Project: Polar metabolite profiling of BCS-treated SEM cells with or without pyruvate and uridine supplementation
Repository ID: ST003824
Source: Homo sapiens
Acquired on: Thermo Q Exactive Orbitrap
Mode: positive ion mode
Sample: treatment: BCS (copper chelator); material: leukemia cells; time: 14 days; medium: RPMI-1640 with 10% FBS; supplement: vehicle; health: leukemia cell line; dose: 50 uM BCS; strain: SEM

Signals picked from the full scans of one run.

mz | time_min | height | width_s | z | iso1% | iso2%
238.199 | 0.68 | 7.5e4 | 58 | - | - | -
237.196 | 0.82 | 4.8e5 | 63 | - | - | -
182.190 | 1.01 | 2.5e5 | 49 | 1 | 14 | -
199.216 | 1.03 | 6.8e4 | 34 | - | - | -
211.180 | 1.24 | 5.1e4 | 59 | - | - | -
884.535 | 1.73 | 6.0e5 | 8 | - | - | -
886.548 | 1.73 | 5.9e5 | 6 | - | - | -
336.325 | 1.73 | 4.5e5 | 7 | - | - | -
339.287 | 1.73 | 3.7e5 | 8 | - | - | -
816.569 | 1.73 | 3.3e5 | 6 | - | - | -
387.288 | 1.73 | 2.9e5 | 8 | - | - | -
909.540 | 1.73 | 2.4e5 | 6 | - | - | -
575.500 | 1.73 | 2.2e5 | 6 | - | - | -
862.548 | 1.73 | 2.1e5 | 5 | - | - | -
865.569 | 1.73 | 1.6e5 | 6 | - | - | -
341.303 | 1.73 | 1.5e5 | 6 | - | - | -
389.303 | 1.73 | 1.2e5 | 6 | - | - | -
361.272 | 1.73 | 1.1e5 | 6 | - | - | -
603.532 | 1.76 | 6.2e5 | 9 | 1 | 40 | -
100.509 | 1.76 | 3.4e5 | 7 | - | - | -
280.262 | 1.76 | 3.2e5 | 7 | - | - | -
919.368 | 1.76 | 2.8e5 | 6 | - | - | -
932.618 | 1.76 | 2.6e5 | 6 | - | - | -
599.501 | 1.76 | 2.3e5 | 9 | - | - | -
876.550 | 1.76 | 2.0e5 | 4 | - | - | -
87.950 | 1.76 | 1.8e5 | 6 | - | - | -
653.547 | 1.76 | 1.7e5 | 9 | - | - | -
930.602 | 1.76 | 1.5e5 | 6 | - | - | -
657.297 | 1.76 | 1.3e5 | 4 | - | - | -
85.393 | 1.78 | 5.6e5 | 6 | - | - | -
89.952 | 1.78 | 5.1e5 | 10 | - | - | -
901.337 | 1.78 | 4.6e5 | 6 | - | - | -
672.267 | 1.78 | 4.4e5 | 6 | - | - | -
777.553 | 1.78 | 4.2e5 | 9 | - | - | -
87.839 | 1.78 | 4.1e5 | 10 | - | - | -
732.335 | 1.78 | 3.2e5 | 6 | - | - | -
83.616 | 1.78 | 2.8e5 | 16 | - | - | -
721.500 | 1.78 | 2.1e5 | 9 | - | - | -
688.580 | 1.78 | 1.8e5 | 6 | - | - | -
436.340 | 1.81 | 6.1e5 | 9 | - | - | -
864.633 | 1.81 | 5.3e5 | 18 | 1 | 69 | -
758.212 | 1.81 | 5.2e5 | 15 | 1 | 78 | 59
87.062 | 1.81 | 5.0e5 | 9 | - | - | -
882.594 | 1.81 | 4.8e5 | 9 | 1 | 56 | -
610.179 | 1.81 | 4.3e5 | 6 | 1 | 56 | -
190.049 | 1.81 | 4.1e5 | 7 | - | - | -
880.579 | 1.81 | 3.8e5 | 15 | - | - | -
89.617 | 1.81 | 3.4e5 | 6 | - | - | -
71.085 | 1.81 | 2.8e5 | 9 | - | - | -
167.033 | 1.81 | 2.7e5 | 7 | - | - | -
85.170 | 1.81 | 2.7e5 | 9 | - | - | -
888.638 | 1.81 | 2.6e5 | 6 | - | - | -
429.287 | 1.81 | 2.4e5 | 7 | - | - | -
80.502 | 1.81 | 2.2e5 | 9 | - | - | -
279.158 | 1.83 | 6.2e5 | 20 | - | - | -
738.538 | 1.83 | 6.1e5 | 15 | - | - | -
466.173 | 1.83 | 6.0e5 | 9 | - | - | -
820.577 | 1.83 | 5.7e5 | 16 | - | - | -
81.505 | 1.83 | 5.6e5 | 6 | - | - | -
742.568 | 1.83 | 5.6e5 | 12 | - | - | -
700.565 | 1.83 | 5.0e5 | 7 | - | - | -
818.598 | 1.83 | 4.9e5 | 12 | 1 | 59 | -
822.630 | 1.83 | 4.1e5 | 16 | 1 | 67 | -
84.731 | 1.83 | 4.0e5 | 10 | - | - | -
778.530 | 1.83 | 4.0e5 | 12 | 1 | 77 | -
92.956 | 1.83 | 3.9e5 | 9 | - | - | -
92.508 | 1.83 | 3.2e5 | 9 | - | - | -
85.505 | 1.83 | 2.8e5 | 12 | - | - | -
714.535 | 1.83 | 2.8e5 | 6 | - | - | -
93.068 | 1.83 | 2.0e5 | 7 | - | - | -
86.065 | 1.83 | 2.0e5 | 10 | - | - | -
87.734 | 1.85 | 6.0e5 | 7 | - | - | -
820.614 | 1.85 | 5.8e5 | 15 | 1 | 43 | -
87.175 | 1.85 | 5.6e5 | 10 | - | - | -
764.549 | 1.85 | 5.6e5 | 13 | - | - | -
392.253 | 1.85 | 4.8e5 | 7 | - | - | -
462.965 | 1.85 | 4.8e5 | 7 | - | - | -
692.514 | 1.85 | 4.2e5 | 13 | - | - | -
82.951 | 1.85 | 4.1e5 | 7 | - | - | -
81.618 | 1.85 | 4.1e5 | 15 | - | - | -
884.606 | 1.85 | 4.0e5 | 16 | 1 | 51 | -
425.009 | 1.85 | 3.7e5 | 6 | - | - | -
740.551 | 1.85 | 3.7e5 | 10 | - | - | -
89.840 | 1.85 | 3.5e5 | 12 | - | - | -
738.501 | 1.85 | 3.1e5 | 7 | - | - | -
824.644 | 1.85 | 3.0e5 | 9 | - | - | -
85.398 | 1.85 | 3.0e5 | 7 | - | - | -
712.521 | 1.85 | 3.0e5 | 9 | - | - | -
78.503 | 1.85 | 3.0e5 | 6 | - | - | -
92.620 | 1.85 | 2.9e5 | 6 | - | - | -
728.552 | 1.85 | 2.8e5 | 19 | - | - | -
81.616 | 1.85 | 2.6e5 | 13 | - | - | -
728.517 | 1.85 | 2.5e5 | 12 | - | - | -
221.117 | 1.85 | 2.3e5 | 9 | - | - | -
88.288 | 1.85 | 2.2e5 | 12 | - | - | -
92.844 | 1.85 | 2.2e5 | 10 | - | - | -
82.955 | 1.85 | 1.9e5 | 10 | - | - | -
179.125 | 1.85 | 1.8e5 | 54 | - | - | -
87.397 | 1.88 | 5.4e5 | 15 | - | - | -
81.393 | 1.88 | 4.7e5 | 15 | - | - | -
